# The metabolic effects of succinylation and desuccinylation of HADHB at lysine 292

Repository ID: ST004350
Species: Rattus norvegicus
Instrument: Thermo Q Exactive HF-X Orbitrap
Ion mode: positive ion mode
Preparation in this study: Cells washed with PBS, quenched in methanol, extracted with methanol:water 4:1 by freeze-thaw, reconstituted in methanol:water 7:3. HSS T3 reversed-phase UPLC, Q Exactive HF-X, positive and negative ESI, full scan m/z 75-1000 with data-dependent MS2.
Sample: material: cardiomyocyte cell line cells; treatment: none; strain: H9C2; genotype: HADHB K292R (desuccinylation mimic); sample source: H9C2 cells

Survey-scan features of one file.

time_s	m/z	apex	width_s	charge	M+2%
198	233.0949	3.0e6	6	-	-
198	391.7178	2.2e6	7	2	-
198	359.1968	1.6e6	7	-	-
198	555.5540	1.6e6	5	2	-
198	312.8586	1.1e6	30	-	-
198	446.8563	1.0e6	9	-	-
198	601.9705	9.6e5	4	-	-
198	585.5394	8.6e5	7	-	-
198	487.2572	8.2e5	4	-	-
198	226.0971	7.1e5	50	-	-
198	478.5929	5.6e5	6	3	-
198	97.5146	4.8e5	5	-	-
198	102.5325	4.0e5	5	-	-
199	602.0807	6.6e5	5	-	-
199	161.0960	5.9e5	7	-	-
199	156.1018	4.4e5	5	-	-
199	179.1067	4.3e5	9	-	-
200	414.2429	3.1e6	6	3	-
200	446.2573	2.6e6	10	-	-
200	557.8181	2.2e6	11	2	-
200	167.1540	6.8e5	4	-	-
200	129.1387	5.7e5	13	-	-
200	158.0963	5.1e5	14	-	-
200	97.0290	4.8e5	8	-	-
200	241.0497	4.6e5	8	-	-
200	111.1170	5.4e6	8	-	-
200	391.9707	1.7e6	6	-	-
200	351.8638	1.6e6	5	3	-
200	679.0530	1.5e6	5	3	-
200	602.3028	8.0e5	5	-	-
200	359.6977	7.2e5	7	-	-
201	188.1280	6.3e6	6	1	-
201	170.1172	5.4e6	6	-	-
201	719.4255	2.6e6	5	1	-
201	446.6567	2.2e6	8	-	-
201	210.1098	2.2e6	7	-	-
201	557.5671	2.0e6	11	2	-
201	627.8341	1.9e6	5	2	-
201	288.0693	1.5e6	9	-	-
201	359.4479	1.3e6	7	-	-
201	124.1121	1.1e6	5	-	-
201	83.0665	9.8e5	15	-	-
201	338.6878	8.3e5	4	-	-
201	575.1318	6.9e5	6	-	-
201	743.4128	6.8e5	7	-	-
201	329.1580	6.4e5	5	-	-
201	267.1204	5.5e5	5	-	-
201	148.0967	5.5e5	10	-	-
201	447.0570	4.8e5	8	-	-
202	446.4543	3.0e6	12	-	-
202	733.4316	2.7e6	6	2	-
202	142.1226	2.7e6	8	-	-
202	313.0254	1.3e6	13	-	-
202	104.0306	9.0e5	70	-	-
202	245.1865	6.8e5	4	-	-
202	371.1007	4.5e5	8	-	-
202	743.7502	4.1e5	5	-	-
203	519.1365	1.3e6	22	1	-
203	505.6116	9.1e5	4	-	-
203	559.0564	8.0e5	5	-	-
203	174.1129	4.3e5	5	-	-
203	123.1169	3.3e6	6	-	-
203	341.6991	2.7e6	6	2	-
203	433.2456	2.5e6	6	1	-
203	169.1223	1.9e6	13	-	-
203	381.1010	9.0e5	8	-	-
203	88.1127	5.7e5	23	-	-
203	743.0865	5.4e5	8	-	-
204	520.3318	6.1e6	6	1	-
204	341.9499	2.0e6	6	-	-
204	563.9722	8.3e5	4	-	-
204	126.0917	7.5e5	12	-	-
204	102.0666	4.9e5	9	-	-
204	204.1235	4.7e5	7	-	-
204	133.1015	4.6e5	11	-	-
204	135.0438	4.5e5	7	-	-
204	156.0421	4.5e5	5	-	-
205	579.5470	1.8e6	4	-	-
205	503.3053	1.0e6	5	-	-
205	555.3163	8.3e5	5	2	-
205	609.8468	7.4e5	5	-	-
205	215.9811	5.6e5	10	-	-
205	213.1117	4.9e5	26	-	-
205	138.4953	4.8e5	5	-	-
206	390.5345	7.2e6	6	3	-
206	438.1368	2.4e6	12	1	-
206	579.3006	1.2e6	5	-	-
206	453.3428	8.3e5	4	-	-
206	258.1151	8.2e5	15	-	-
206	420.1794	4.4e5	5	-	-
207	481.2119	1.8e6	5	-	-
207	170.0815	1.4e6	6	-	-
207	671.8418	1.1e6	5	-	-
207	447.3463	5.8e5	8	-	-
207	260.1862	5.7e5	4	-	-
207	211.0953	5.6e5	9	-	-
207	252.9971	5.5e5	30	-	-
207	224.0922	5.1e5	15	-	-
207	182.0812	4.8e5	11	-	-
207	199.0946	2.8e6	22	-	-
207	407.2016	2.7e6	5	2	-
207	241.1091	2.1e6	6	-	-
207	621.5751	1.8e6	6	-	-
207	514.2893	1.4e6	5	3	-
207	671.5915	1.4e6	4	-	-
207	391.5349	8.2e5	5	-	-
207	201.0887	7.7e5	53	-	-
207	703.5721	4.5e5	5	-	-
207	168.0656	4.1e5	5	-	-
208	128.1073	1.2e6	20	-	-
208	177.1118	9.7e5	23	-	-
208	837.7471	9.0e5	5	3	-
208	692.5346	8.0e5	3	-	-
208	472.2781	7.2e5	7	-	-
208	75.0577	5.9e5	11	-	-
208	144.0806	5.2e5	12	-	-
209	395.2249	3.9e6	5	2	-
209	395.4733	3.2e6	6	-	-
209	683.7189	2.0e6	5	3	-
209	423.2330	1.1e6	6	-	-
209	149.1175	1.0e6	8	-	-
209	826.3718	6.2e5	3	-	-
209	643.4789	5.7e5	4	-	-
209	529.2889	2.7e6	6	2	-
209	579.8024	2.0e6	11	2	-
209	387.1432	1.6e6	5	-	-
209	199.1326	1.0e6	13	-	-
209	138.0549	9.9e5	70	-	-
209	172.1697	6.9e5	54	-	-
209	618.3250	6.1e5	5	-	-
209	154.0864	5.9e5	8	-	-
210	583.3028	1.5e6	6	-	-
210	726.4339	1.2e6	6	2	-
210	558.3114	1.1e6	9	-	-
210	88.5096	5.3e5	13	-	-
210	229.1437	5.2e5	23	-	-
210	124.0758	4.5e5	7	-	-
211	577.3225	3.3e6	5	3	-
211	564.3588	3.0e6	6	1	-
211	583.0527	1.6e6	5	2	-
211	533.3044	1.1e6	4	3	-
211	640.3278	9.0e5	6	2	-
211	588.8080	8.0e5	6	-	-
211	414.2116	5.0e5	8	-	-
211	149.0161	4.8e5	14	-	-
211	239.1257	4.5e5	8	-	-
212	472.6085	6.9e6	7	3	-
212	160.0430	4.9e6	8	-	-
212	114.0377	1.5e6	8	-	-
212	439.6364	1.3e6	5	-	-
212	525.6141	1.1e6	6	3	-
212	441.0897	1.0e6	5	-	-
212	881.6045	9.3e5	9	-	-
212	128.0531	8.2e5	6	-	-
212	174.0586	8.0e5	6	-	-
212	88.2772	8.0e5	8	-	-
212	631.6161	7.7e5	7	-	-
212	265.5108	4.8e5	8	-	-
213	518.6285	6.6e6	5	3	-
213	335.1064	2.3e6	8	-	-
213	187.0455	2.2e6	123	-	-
213	585.4797	1.5e6	6	3	-
213	740.9393	1.4e6	6	-	-
213	558.0570	1.4e6	3	-	-
213	549.9664	8.6e5	7	-	-
213	330.0090	6.8e5	48	-	-
213	88.2806	5.3e5	3	-	-
213	102.5325	4.9e5	10	-	-
213	375.0992	2.3e6	8	-	-
213	347.0115	9.5e5	5	-	-
213	83.0664	9.0e5	10	-	-
213	195.1003	8.4e5	22	-	-
213	111.0158	4.7e5	7	-	-
214	669.7634	1.9e6	7	-	-
214	585.6482	1.8e6	6	3	-
214	705.6212	1.4e6	5	2	-
214	669.5685	1.4e6	5	-	-
214	152.0163	1.4e6	8	-	-
214	657.9254	1.3e6	9	-	-
214	670.1643	1.2e6	5	-	-
214	528.6343	1.0e6	4	3	-
214	439.8395	1.0e6	6	-	-
214	604.8101	9.3e5	5	-	-
214	311.1219	6.6e5	5	-	-
214	505.2925	6.4e5	8	-	-
214	313.1617	5.7e5	4	-	-
215	658.2114	2.5e6	6	-	-
215	705.8732	1.6e6	6	2	-
215	709.0435	1.1e6	5	-	-
215	359.1346	8.9e5	5	-	-
215	416.0949	7.2e5	4	-	-
215	149.0962	6.9e5	25	-	-
215	138.0496	4.6e5	14	-	-
215	155.1181	1.4e6	6	-	-
215	346.8129	9.2e5	14	-	-
215	659.5624	8.1e5	5	-	-
215	433.2647	7.7e5	5	-	-
215	233.1178	4.5e5	6	-	-
215	152.0706	4.4e5	11	-	-
216	658.0667	1.7e6	8	-	-
216	658.3566	1.5e6	5	-	-
216	767.5740	1.2e6	4	-	-
216	767.7488	1.1e6	5	-	-
216	621.3177	9.6e5	11	-	-
216	767.9182	8.8e5	3	-	-
216	709.7123	8.6e5	5	-	-
216	158.0812	4.8e5	5	-	-
216	371.3157	4.2e5	10	-	-
217	709.3798	2.1e6	5	-	-
217	669.9692	2.0e6	6	-	-
217	608.3864	1.5e6	5	-	-
217	403.9702	1.1e6	5	-	-
217	659.8084	1.0e6	5	-	-
217	269.1356	5.3e5	5	-	-
217	156.1385	4.8e5	14	-	-
217	352.1226	4.6e5	6	-	-
218	272.1319	2.6e6	12	-	-
218	255.1207	1.4e6	6	-	-
218	587.9810	8.2e5	6	3	-
218	257.1028	7.6e5	4	-	-
218	424.8239	6.9e5	6	-	-
218	133.1015	5.3e5	10	-	-
219	621.5645	8.3e5	7	-	-
219	672.7680	7.6e5	4	-	-
219	186.1367	1.3e6	7	-	-
219	398.7267	1.1e6	6	-	-
219	588.1491	9.5e5	6	-	-
219	173.1170	8.5e5	24	-	-
219	537.9752	7.3e5	3	3	-
220	436.1737	2.2e6	6	-	-
220	519.1379	1.1e6	88	-	-
220	145.1222	6.3e5	14	-	-
220	579.8094	5.5e5	5	-	-
221	523.3005	1.7e6	5	3	-
221	118.0472	1.4e6	116	-	-
221	163.0863	7.2e5	4	-	-
222	172.1333	7.4e6	14	1	-
222	809.4249	6.5e6	6	-	-
222	809.2271	6.1e6	5	1	-
222	109.1016	4.9e6	18	1	-
222	182.1905	1.4e6	9	-	-
222	146.9804	1.1e6	107	-	-
222	252.1010	8.6e5	4	-	-
222	562.3272	8.5e5	5	-	-
222	778.5564	7.7e5	7	-	-
222	98.0141	7.6e5	44	-	-
222	76.0650	6.6e5	26	-	-
222	155.0703	6.1e5	12	-	-
222	447.3463	5.6e5	14	-	-
222	124.0757	5.1e5	5	-	-
222	213.1484	4.4e5	5	-	-
222	102.5325	4.4e5	7	-	-
222	809.6228	5.9e6	5	-	-
222	809.8305	2.8e6	5	-	-
222	809.0269	2.5e6	5	1	-
222	530.2837	2.2e6	6	3	-
222	812.8221	9.1e5	7	-	-
222	652.4111	7.7e5	3	-	-
222	313.1617	6.4e5	5	-	-
222	148.0967	5.4e5	10	-	-
222	145.0355	5.3e5	7	-	-
223	812.4255	2.4e6	5	-	-
223	813.0214	1.2e6	6	-	-
223	681.3600	1.2e6	13	-	-
223	153.0547	1.1e6	6	-	-
223	590.3137	1.1e6	5	3	-
223	89.0088	8.2e5	42	-	-
223	106.0655	6.7e5	29	-	-
223	503.1957	6.7e5	4	-	-
223	600.0716	6.4e5	5	-	-
223	199.1326	5.4e5	14	-	-
223	161.0960	5.3e5	5	-	-
223	274.0918	5.1e5	18	-	-
223	538.1628	4.4e5	7	-	-
224	600.5753	1.0e6	4	-	-
224	600.3242	8.8e5	7	-	-
224	224.0920	5.6e5	9	-	-
224	88.5096	4.0e5	4	-	-
225	812.2257	2.8e6	5	-	-
225	590.4843	1.4e6	5	3	-
225	708.5787	9.6e5	4	-	-
225	447.6883	8.4e5	5	-	-
225	203.1391	5.3e6	5	-	-
225	812.0284	3.5e6	5	-	-
225	811.8284	1.3e6	4	-	-
225	629.3469	8.5e5	5	-	-
225	520.1402	8.0e5	34	-	-
225	171.0764	6.7e5	29	-	-
225	97.5149	4.0e5	7	-	-
226	636.8557	8.9e5	5	-	-
226	593.1571	7.4e5	22	-	-
226	255.1580	5.6e5	16	-	-
226	198.0168	4.7e5	11	-	-
226	152.0706	4.3e5	6	-	-
227	204.1047	5.3e6	5	-	-
227	636.6051	1.9e6	5	-	-
227	778.5459	9.8e5	8	-	-
227	321.9882	5.0e5	9	-	-
227	151.0753	4.5e5	5	-	-
227	352.1239	4.0e5	5	-	-
228	230.0844	7.4e5	5	-	-
228	637.1045	6.7e5	4	-	-
228	780.6946	5.2e5	5	-	-
228	115.0391	5.0e5	7	-	-
228	737.0797	2.8e6	7	3	-
228	113.1075	6.4e5	21	-	-
228	259.2023	6.1e5	4	-	-
228	101.0713	4.6e5	8	-	-
229	169.0858	2.5e6	8	-	-
229	83.0663	1.0e6	16	-	-
229	90.0747	6.3e5	8	-	-
229	153.0110	5.6e5	17	-	-
229	204.1382	5.2e5	5	-	-
229	254.9921	5.2e5	3	-	-
229	224.0920	4.7e5	9	-	-
230	109.0654	3.1e6	8	-	-
230	534.9568	8.2e5	5	3	-
230	683.2385	7.0e5	5	-	-
231	575.2878	2.5e6	5	1	-
231	597.2649	8.5e5	5	-	-
231	470.1090	7.9e5	11	-	-
231	307.5103	7.5e5	63	-	-
231	486.9525	6.6e5	8	-	-
231	662.8110	6.5e5	4	-	-
231	88.1127	6.1e5	10	-	-
231	149.0161	4.0e5	6	-	-
231	290.1429	1.3e6	5	-	-
231	221.1152	8.9e5	6	-	-
231	417.6757	6.7e5	3	-	-
232	183.1013	2.0e6	10	-	-
232	136.9403	9.5e5	71	-	-
232	621.4409	8.8e5	7	-	-
232	137.5297	7.1e5	11	-	-
232	216.1598	6.2e5	8	-	-
233	165.0912	2.6e6	7	-	-
233	793.3893	1.5e6	7	-	-
233	200.1280	6.1e5	3	-	-
234	153.0912	3.6e6	11	-	-
234	793.5428	1.7e6	8	-	-
234	487.1202	7.7e5	5	-	-
234	267.1579	5.3e5	10	-	-
234	155.0704	5.0e5	7	-	-
234	111.0806	6.7e6	11	1	-
234	881.6048	2.8e6	13	-	-
234	417.5333	1.0e6	9	-	-
234	83.0862	5.6e5	28	-	-
235	171.1016	2.6e6	11	-	-
235	188.1280	2.2e6	11	-	-
235	273.1678	2.2e6	8	-	-
235	193.0838	8.7e5	8	-	-
235	271.1519	6.1e5	5	-	-
235	156.1385	5.6e5	6	-	-
236	251.1862	2.3e6	8	-	-
236	164.0668	7.4e5	50	-	-
237	125.0960	2.7e6	18	-	-
237	121.0649	7.2e5	28	-	-
237	174.0586	7.0e5	4	-	-
237	213.1484	5.2e5	7	-	-
237	128.0531	5.1e5	4	-	-
237	331.1091	1.2e6	7	-	-
237	360.2012	1.0e6	5	-	-
237	163.1246	4.8e5	6	-	-
238	131.0856	2.3e6	5	-	-
238	172.0425	1.4e6	6	-	-
238	754.4927	1.3e6	8	-	-
238	754.8698	1.3e6	7	-	-
238	862.2721	1.1e6	8	-	-
238	434.1955	8.8e5	11	-	-
238	934.2183	8.5e5	5	-	-
238	330.0088	5.8e5	11	-	-
238	532.1426	5.6e5	4	-	-
239	299.1492	2.5e6	8	-	-
240	196.0170	1.6e6	189	-	-
240	123.0407	1.4e6	235	-	-
240	862.1379	1.4e6	6	-	-
240	149.0962	7.2e5	23	-	-
240	630.3569	6.9e5	6	-	-
240	100.0399	6.3e5	23	-	-
241	315.1081	2.9e6	5	-	-
241	211.1333	2.7e6	7	-	-
241	732.7898	1.6e6	5	-	-
241	754.3712	1.1e6	11	-	-
241	271.1155	8.4e5	5	-	-
241	115.9646	5.8e5	7	-	-
242	217.1065	5.9e6	7	1	-
242	239.0895	3.5e6	6	-	-
242	109.0227	3.1e6	217	-	-
242	135.0809	2.0e6	10	-	-
242	234.1340	1.7e6	7	-	-
242	251.1261	1.3e6	7	-	-
242	732.9874	1.2e6	4	-	-
242	229.1431	9.9e5	23	-	-
242	754.6133	7.8e5	6	-	-
242	155.0705	5.6e5	5	-	-
243	246.1704	1.4e6	6	-	-
243	234.1490	1.3e6	5	-	-
243	321.1310	1.0e6	7	-	-
243	135.0440	9.9e5	8	-	-
243	883.3974	3.9e6	5	2	-
243	202.9698	8.7e5	69	-	-
